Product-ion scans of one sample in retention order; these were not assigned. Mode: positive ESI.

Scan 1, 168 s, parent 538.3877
# MZ	Relative
104.110	11.1
124.999	2.0
147.069	8.8
184.071	26.3
184.077	11.1
281.055	12.2
283.056	18.3
283.258	43.3
283.271	12.2
373.226	10.5
444.347	11.5
482.157	4.0
538.380	100.0

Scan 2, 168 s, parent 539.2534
# MZ	Relative
107.051	2.2
131.051	1.9
131.087	2.5
145.066	3.9
147.089	1.3
159.082	19.3
175.020	4.3
231.077	7.6
253.126	2.9
283.270	1.8
477.031	2.4
483.189	10.3
483.217	3.6
539.250	100.0

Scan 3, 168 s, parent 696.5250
# MZ	Relative
59.064	10.8
133.086	3.3
309.276	40.2
311.294	2.2
507.369	5.9
581.245	3.0
581.532	9.0
636.321	2.1
637.288	3.5
637.309	2.8
679.450	5.4
679.461	3.2
679.490	7.2
696.523	100.0

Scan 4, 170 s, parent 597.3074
# MZ	Relative
59.064	8.4
59.089	0.6
455.138	12.0
493.177	1.0
537.292	0.6
595.397	0.5
597.308	100.0

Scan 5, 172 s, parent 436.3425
# MZ	Relative
71.088	2.3
88.113	2.2
113.131	3.2
149.023	51.2
167.033	8.0
177.089	2.0
251.126	3.3
261.142	5.3
279.161	5.7
383.332	1.5
391.282	57.6
419.316	9.6
419.354	5.3
436.339	100.0

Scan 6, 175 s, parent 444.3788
# MZ	Relative
59.063	30.4
83.086	1.1
102.126	1.2
132.139	1.4
152.084	1.0
281.223	2.8
361.248	3.1
399.249	14.0
409.333	1.7
427.220	7.7
427.382	3.4
444.377	100.0

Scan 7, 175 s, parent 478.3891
# MZ	Relative
88.080	3.0
88.114	100.0
305.990	2.1
371.091	2.3
478.383	89.0

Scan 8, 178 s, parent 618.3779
# MZ	Relative
88.113	41.0
119.096	1.4
161.137	25.2
397.183	4.9
531.273	14.3
573.314	23.8
573.332	3.0
618.380	100.0

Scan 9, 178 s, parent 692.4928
# MZ	Relative
184.073	2.4
261.138	7.3
309.278	94.1
335.295	5.5
393.298	3.6
675.460	88.5
675.507	3.1
692.488	100.0

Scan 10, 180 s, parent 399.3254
# MZ	Relative
59.062	2.4
88.114	2.3
101.096	2.5
199.071	23.5
299.164	23.9
312.195	2.2
312.293	2.2
338.965	7.1
339.081	6.9
354.308	2.3
381.243	2.4
381.324	5.3
382.275	2.4
399.323	100.0

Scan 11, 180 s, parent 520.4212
# MZ	Relative
309.278	100.0
503.390	20.0
520.418	37.1

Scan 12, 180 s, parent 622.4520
# MZ	Relative
195.128	3.2
283.260	94.0
283.283	5.6
527.233	10.6
605.421	100.0
605.445	32.4
622.449	92.1

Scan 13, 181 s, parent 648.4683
# MZ	Relative
89.063	2.5
111.044	1.8
133.089	5.0
177.113	1.8
239.146	9.8
309.280	12.1
331.173	2.6
631.440	88.3
648.466	100.0

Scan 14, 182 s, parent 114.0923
# MZ	Relative
55.058	4.7
77.040	12.1
79.055	8.2
96.082	10.4
97.063	3.6
114.092	100.0

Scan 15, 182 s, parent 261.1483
# MZ	Relative
98.979	100.0
99.978	17.3
139.007	15.3
140.002	51.1
160.034	5.5
201.029	6.1
202.087	18.4
244.117	20.2

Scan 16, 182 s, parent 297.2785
# MZ	Relative
57.074	37.4
59.064	47.5
84.084	22.7
101.104	24.9
106.076	25.5
149.023	60.4
154.092	46.1
210.155	71.8
261.224	100.0
279.230	62.0
279.264	41.4
280.161	82.8
280.246	41.4
297.277	41.1

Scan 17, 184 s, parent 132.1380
# MZ	Relative
58.068	10.8
72.082	2.7
74.062	2.0
86.099	90.9
90.095	5.6
97.078	2.3
100.118	2.3
114.128	7.5
115.088	2.5
132.140	100.0

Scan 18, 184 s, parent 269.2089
# MZ	Relative
67.062	14.8
69.073	7.5
85.085	8.3
95.090	17.6
126.062	40.5
143.155	16.2
251.167	14.3
251.191	100.0
251.242	28.6

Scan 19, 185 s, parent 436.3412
# MZ	Relative
149.025	37.0
165.048	4.4
391.282	40.2
436.337	100.0

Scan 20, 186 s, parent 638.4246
# MZ	Relative
59.061	2.6
59.068	7.3
337.017	6.3
470.108	3.7
470.142	7.5
525.190	7.9
526.177	13.9
526.196	4.0
582.251	42.2
621.308	4.3
638.424	100.0

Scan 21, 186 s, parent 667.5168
# MZ	Relative
309.210	20.5
323.226	21.1
341.236	1.4
365.235	1.2
383.244	3.4
607.499	18.0
667.518	100.0

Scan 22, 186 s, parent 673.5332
# MZ	Relative
329.243	100.0
367.282	15.9
389.261	5.5
613.492	3.0
673.537	64.3

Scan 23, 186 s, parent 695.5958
# MZ	Relative
350.305	2.0
351.309	100.0
580.536	7.5
678.470	2.0
695.602	25.9

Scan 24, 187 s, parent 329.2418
# MZ	Relative
59.062	0.9
80.973	0.8
98.986	11.2
174.993	4.7
186.116	2.2
250.997	2.4
252.134	1.1
252.998	7.4
270.153	1.5
276.202	0.8
312.300	0.8
329.242	100.0

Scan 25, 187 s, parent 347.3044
# MZ	Relative
71.087	3.0
85.109	23.1
98.981	3.6
98.987	15.1
123.126	9.9
135.078	6.2
255.265	10.0
270.171	5.9
312.292	6.3
329.294	100.0
330.002	35.8
347.302	28.1

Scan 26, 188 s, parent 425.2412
# MZ	Relative
80.950	24.9
259.095	4.7
323.225	68.1
324.229	75.3
343.191	24.3
343.207	5.4
365.252	5.6
367.273	43.5
369.125	5.6
425.236	100.0

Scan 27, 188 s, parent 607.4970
# MZ	Relative
165.093	3.8
217.094	4.4
263.123	7.2
323.225	100.0
323.264	2.7
341.230	6.1
431.382	4.6
590.405	3.6
590.439	9.0
607.503	54.3

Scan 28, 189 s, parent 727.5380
# MZ	Relative
309.210	20.6
323.226	15.4
383.254	5.9
443.204	2.8
443.262	12.7
443.284	2.3
607.495	12.5
667.514	100.0
668.521	4.3
689.493	5.2
727.529	12.2

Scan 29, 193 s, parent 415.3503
# MZ	Relative
59.067	9.6
88.114	28.9
89.118	14.2
102.131	22.7
119.088	100.0
151.076	32.8
203.065	7.1
309.274	76.2
328.190	9.1
355.116	18.8
355.238	10.2
355.267	56.5
398.337	20.0
415.354	43.3

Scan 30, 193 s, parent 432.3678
# MZ	Relative
119.086	13.4
135.080	7.4
166.048	4.4
191.107	3.4
281.135	5.6
309.279	100.0
349.212	3.2
397.281	8.2
414.349	16.8
415.210	32.2
415.255	11.5
415.339	22.4
417.254	29.0
432.364	50.7

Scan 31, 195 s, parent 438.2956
# MZ	Relative
112.997	19.3
133.088	3.1
149.023	6.2
169.025	100.0
239.148	14.1
272.016	2.6
336.191	3.8
393.292	7.5
402.061	2.1
403.289	3.1
421.271	83.4
421.347	3.2

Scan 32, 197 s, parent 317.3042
# MZ	Relative
59.067	12.9
75.045	19.5
89.063	21.2
98.980	22.4
128.954	19.1
133.103	6.5
206.164	16.1
254.217	35.8
256.967	45.0
257.096	27.0
317.300	100.0

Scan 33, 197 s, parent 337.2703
# MZ	Relative
59.065	1.2
128.954	5.1
254.189	7.2
279.083	11.3
279.105	7.5
337.270	100.0

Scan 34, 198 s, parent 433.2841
# MZ	Relative
188.104	67.2
203.114	34.9
377.216	95.2
416.204	100.0

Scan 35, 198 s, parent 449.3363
# MZ	Relative
59.064	47.3
59.091	2.1
260.971	3.3
342.997	2.5
449.331	100.0

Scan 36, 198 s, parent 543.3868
# MZ	Relative
153.064	4.2
309.279	100.0
483.191	52.8
508.339	30.9

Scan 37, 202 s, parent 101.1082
# MZ	Relative
55.057	11.3
56.059	5.7
59.065	37.8
60.050	17.6
101.109	100.0

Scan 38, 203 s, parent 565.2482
# MZ	Relative
223.057	29.4
279.109	8.2
279.125	16.5
509.182	100.0

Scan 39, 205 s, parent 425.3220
# MZ	Relative
172.979	8.6
425.324	100.0

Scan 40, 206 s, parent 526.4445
# MZ	Relative
327.205	40.1
337.272	13.1
426.361	4.9
431.048	14.8
445.351	5.0
445.376	20.1
463.358	5.1
463.380	13.6
464.230	8.5
491.324	15.8
491.349	15.8
491.379	26.3
508.395	17.9
526.448	100.0

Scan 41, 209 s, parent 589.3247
# MZ	Relative
59.062	12.1
119.085	1.1
415.015	2.8
483.192	2.3
485.259	1.5
527.013	0.8
528.907	2.4
529.025	3.2
545.187	5.7
589.323	100.0

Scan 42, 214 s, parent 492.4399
# MZ	Relative
102.129	24.2
251.047	16.7
307.107	15.3
363.171	44.2
383.022	3.6
397.078	4.4
411.108	6.1
419.235	26.1
429.096	4.5
429.361	3.8
447.356	3.9
475.224	6.3
475.295	55.4
492.439	100.0

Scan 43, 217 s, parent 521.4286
# MZ	Relative
59.063	15.9
232.120	1.8
252.999	5.5
459.024	7.4
504.288	2.6
521.427	100.0

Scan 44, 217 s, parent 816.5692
# MZ	Relative
184.074	12.9
415.266	0.6
676.458	1.1
716.483	2.7
798.524	1.0
798.558	10.5
816.568	100.0

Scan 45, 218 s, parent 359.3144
# MZ	Relative
57.071	3.3
272.174	7.1
314.155	7.7
342.098	100.0
342.123	8.0

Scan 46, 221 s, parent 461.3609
# MZ	Relative
57.076	3.4
59.069	6.8
95.085	8.6
123.121	9.8
383.342	13.0
401.336	13.3
419.342	18.2
426.345	18.3
443.344	9.3
461.360	100.0

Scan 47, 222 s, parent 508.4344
# MZ	Relative
88.118	6.8
118.085	10.5
118.120	35.1
165.096	3.1
168.121	12.5
324.190	13.1
427.349	10.0
445.375	66.4
448.142	20.5
463.383	53.8
490.423	21.4
491.240	16.1
508.437	100.0

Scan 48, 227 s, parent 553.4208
# MZ	Relative
59.064	61.8
88.118	24.1
163.118	12.3
239.059	19.9
377.192	18.7
377.216	12.5
389.087	25.4
491.070	57.0
491.161	21.4
493.100	28.6
493.340	35.7
493.357	100.0
518.399	14.6
536.453	14.9

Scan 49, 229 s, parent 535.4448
# MZ	Relative
165.092	16.4
363.172	9.8
398.054	12.3
410.091	13.0
419.247	10.5
427.357	100.0
428.100	20.7
440.129	23.1
445.371	87.0
475.273	10.0
475.302	15.6
476.295	15.6
518.234	21.0
535.448	49.8

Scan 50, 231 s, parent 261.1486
# MZ	Relative
98.975	100.0
99.983	15.6
140.005	9.3
141.007	37.1
158.994	24.7
159.027	9.9
160.036	14.8
200.024	5.5

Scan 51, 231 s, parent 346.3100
# MZ	Relative
80.973	3.3
98.985	42.8
174.991	32.1
176.987	10.2
181.090	3.6
250.996	4.2
252.985	4.3
252.998	17.4
311.295	3.2
329.007	100.0
329.068	6.5
329.093	6.5

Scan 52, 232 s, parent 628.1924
# MZ	Relative
207.036	9.5
223.065	27.5
266.998	8.6
281.051	23.3
297.082	6.8
341.013	19.0
355.070	83.0
371.100	100.0
389.102	10.4
429.083	9.1
445.122	37.4
593.147	6.4
611.326	6.5
628.197	80.7

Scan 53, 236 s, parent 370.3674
# MZ	Relative
59.064	18.2
88.117	38.1
100.114	15.8
102.127	10.0
184.091	5.3
206.930	17.0
325.281	28.4
335.297	21.7
353.338	100.0

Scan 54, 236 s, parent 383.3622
# MZ	Relative
59.062	100.0
123.116	15.5
143.088	6.7
145.096	6.8
157.104	17.6
175.074	7.4
181.057	11.3
198.958	11.9
296.155	19.3
323.241	10.1
324.189	20.2
325.288	7.6
365.324	26.8
383.359	79.5

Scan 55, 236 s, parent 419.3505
# MZ	Relative
57.077	7.3
109.065	8.0
127.153	8.7
147.125	7.0
149.024	61.0
211.152	8.4
251.036	6.1
275.162	14.4
355.331	14.5
365.311	9.2
365.328	14.7
383.326	100.0
401.327	17.4
401.351	19.3

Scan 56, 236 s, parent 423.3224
# MZ	Relative
165.086	19.7
165.095	7.9
191.109	11.3
203.107	5.8
231.140	12.4
423.317	100.0

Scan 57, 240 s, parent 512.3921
# MZ	Relative
155.070	20.2
295.193	5.5
309.197	5.6
327.201	7.2
337.231	5.9
365.262	6.1
399.318	7.2
399.329	8.0
417.340	33.1
435.327	6.7
435.350	28.4
452.379	19.6
459.361	15.4
512.397	100.0

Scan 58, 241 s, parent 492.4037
# MZ	Relative
101.110	7.1
102.129	100.0
251.038	8.8
251.050	14.2
307.109	17.0
363.171	70.8
369.013	6.8
397.094	5.7
409.227	6.7
411.095	7.9
419.233	36.5
432.275	5.9
475.297	86.9
492.401	80.8

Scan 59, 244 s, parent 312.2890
# MZ	Relative
137.060	9.2
147.120	6.3
161.134	6.2
183.105	11.0
193.159	6.8
211.111	7.1
245.225	18.7
259.213	6.6
263.236	18.3
277.217	27.6
295.188	14.7
295.225	100.0
295.264	12.2
312.287	73.0

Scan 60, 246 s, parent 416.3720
# MZ	Relative
88.113	18.4
120.088	2.9
121.065	2.9
129.053	6.0
255.171	4.3
299.163	7.7
317.288	6.3
371.305	6.8
371.335	3.4
381.299	4.3
381.322	7.8
399.263	14.2
399.324	100.0
416.371	64.9

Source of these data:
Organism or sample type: Homo sapiens
This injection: dose: 1 uM; material: white adipose tissue; time: 7 days; method: positive ion mode
Title: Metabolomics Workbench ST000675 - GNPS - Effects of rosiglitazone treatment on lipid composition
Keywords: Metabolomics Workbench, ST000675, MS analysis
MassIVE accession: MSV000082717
